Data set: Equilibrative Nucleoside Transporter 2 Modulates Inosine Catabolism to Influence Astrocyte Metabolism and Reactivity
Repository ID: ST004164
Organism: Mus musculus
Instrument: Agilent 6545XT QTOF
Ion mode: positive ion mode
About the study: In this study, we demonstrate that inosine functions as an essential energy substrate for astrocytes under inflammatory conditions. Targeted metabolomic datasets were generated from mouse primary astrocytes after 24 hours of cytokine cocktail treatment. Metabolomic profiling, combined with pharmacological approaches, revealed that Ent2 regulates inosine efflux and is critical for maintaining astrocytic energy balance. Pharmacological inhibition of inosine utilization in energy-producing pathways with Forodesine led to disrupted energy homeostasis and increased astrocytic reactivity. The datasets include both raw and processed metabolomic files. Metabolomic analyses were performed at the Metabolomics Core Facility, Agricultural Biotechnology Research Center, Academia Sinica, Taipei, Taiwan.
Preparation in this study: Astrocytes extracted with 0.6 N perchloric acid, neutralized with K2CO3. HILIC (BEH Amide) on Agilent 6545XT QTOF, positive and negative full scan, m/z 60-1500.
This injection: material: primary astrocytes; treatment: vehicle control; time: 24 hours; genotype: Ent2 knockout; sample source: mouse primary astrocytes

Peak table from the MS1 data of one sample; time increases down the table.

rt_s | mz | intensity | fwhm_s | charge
456 | 624.317 | 9.4e2 | 4 | -
456 | 1241.124 | 9.2e2 | 3 | -
456 | 1005.291 | 8.3e2 | 4 | 1
456 | 845.418 | 8.1e2 | 3 | 2
456 | 724.931 | 8.1e2 | 4 | -
456 | 835.081 | 7.9e2 | 4 | 3
456 | 724.645 | 7.9e2 | 4 | -
456 | 1000.694 | 7.8e2 | 3 | -
456 | 859.080 | 7.7e2 | 3 | -
456 | 1009.098 | 7.4e2 | 3 | -
456 | 1014.098 | 7.2e2 | 3 | -
456 | 735.641 | 7.0e2 | 3 | -
456 | 724.789 | 7.0e2 | 3 | -
456 | 837.914 | 6.9e2 | 2 | 3
456 | 1030.494 | 6.9e2 | 3 | -
456 | 1035.290 | 6.9e2 | 2 | -
456 | 1246.870 | 6.4e2 | 3 | 2
456 | 1247.120 | 6.2e2 | 3 | 2
456 | 718.499 | 6.0e2 | 4 | -
456 | 730.794 | 5.9e2 | 3 | -
456 | 82.914 | 5.9e2 | 56 | -
456 | 739.642 | 5.8e2 | 2 | -
456 | 623.816 | 5.6e2 | 4 | -
456 | 1029.492 | 5.6e2 | 2 | -
456 | 1013.295 | 5.6e2 | 4 | -
456 | 1014.700 | 5.5e2 | 3 | -
456 | 869.917 | 5.4e2 | 2 | -
456 | 721.645 | 5.4e2 | 2 | -
456 | 730.651 | 5.3e2 | 4 | -
456 | 1013.697 | 5.2e2 | 3 | -
456 | 1034.891 | 5.1e2 | 3 | -
456 | 840.749 | 5.0e2 | 2 | -
456 | 1034.692 | 4.8e2 | 4 | -
456 | 852.426 | 4.2e2 | 2 | -
456 | 1018.695 | 4.1e2 | 2 | -
456 | 739.499 | 4.0e2 | 2 | -
456 | 1026.490 | 4.0e2 | 3 | -
456 | 862.247 | 3.8e2 | 2 | 3
456 | 747.210 | 3.7e2 | 3 | -
456 | 1018.294 | 3.6e2 | 2 | -
456 | 857.266 | 3.5e2 | 5 | -
456 | 852.256 | 3.5e2 | 2 | -
456 | 1034.089 | 3.4e2 | 3 | -
456 | 1034.288 | 3.3e2 | 2 | -
456 | 855.246 | 3.3e2 | 2 | 3
456 | 1026.090 | 3.3e2 | 2 | -
456 | 1251.114 | 3.0e2 | 2 | -
456 | 715.356 | 1.6e3 | 4 | 1
456 | 715.499 | 1.6e3 | 3 | 1
456 | 735.928 | 1.6e3 | 3 | -
456 | 721.217 | 1.5e3 | 4 | -
456 | 1029.894 | 1.4e3 | 3 | -
456 | 858.749 | 1.3e3 | 4 | 1
456 | 715.643 | 1.3e3 | 4 | -
456 | 721.360 | 1.3e3 | 4 | -
456 | 1030.294 | 1.2e3 | 3 | -
456 | 1030.094 | 1.1e3 | 3 | -
456 | 621.945 | 1.1e3 | 4 | -
456 | 831.417 | 1.1e3 | 3 | -
456 | 1029.693 | 9.8e2 | 3 | 1
456 | 736.214 | 9.5e2 | 3 | -
456 | 735.784 | 9.0e2 | 4 | -
456 | 1014.499 | 8.7e2 | 3 | -
456 | 736.357 | 8.4e2 | 3 | -
456 | 730.938 | 8.0e2 | 2 | -
456 | 716.073 | 7.5e2 | 4 | -
456 | 1013.897 | 7.2e2 | 3 | 1
456 | 1014.297 | 6.8e2 | 3 | -
456 | 844.915 | 6.7e2 | 2 | 3
456 | 1006.095 | 6.4e2 | 4 | -
456 | 862.414 | 6.0e2 | 2 | 3
456 | 845.751 | 5.8e2 | 2 | -
456 | 1013.495 | 5.5e2 | 3 | -
456 | 1009.498 | 5.4e2 | 3 | -
456 | 857.573 | 5.3e2 | 4 | 2
456 | 1035.093 | 5.3e2 | 2 | -
456 | 1008.894 | 5.2e2 | 3 | 1
456 | 725.075 | 5.1e2 | 3 | -
456 | 1009.696 | 4.9e2 | 3 | -
456 | 747.068 | 4.6e2 | 2 | -
456 | 718.641 | 4.4e2 | 5 | -
456 | 1026.291 | 4.3e2 | 3 | -
456 | 1013.096 | 4.3e2 | 2 | -
456 | 844.747 | 4.2e2 | 3 | 2
456 | 855.411 | 4.1e2 | 2 | -
456 | 859.575 | 3.8e2 | 2 | -
456 | 725.218 | 3.8e2 | 2 | -
456 | 869.751 | 3.7e2 | 3 | -
456 | 854.413 | 3.5e2 | 2 | -
456 | 1026.689 | 3.2e2 | 2 | -
457 | 713.504 | 1.6e3 | 4 | -
457 | 715.931 | 9.0e2 | 3 | -
457 | 834.080 | 6.6e2 | 3 | -
457 | 1009.299 | 6.2e2 | 3 | -
457 | 739.786 | 5.9e2 | 2 | -
457 | 715.069 | 5.7e2 | 3 | -
457 | 724.502 | 5.5e2 | 3 | -
457 | 1005.090 | 5.5e2 | 3 | -
457 | 713.791 | 4.7e2 | 4 | -
457 | 1034.493 | 4.2e2 | 2 | -
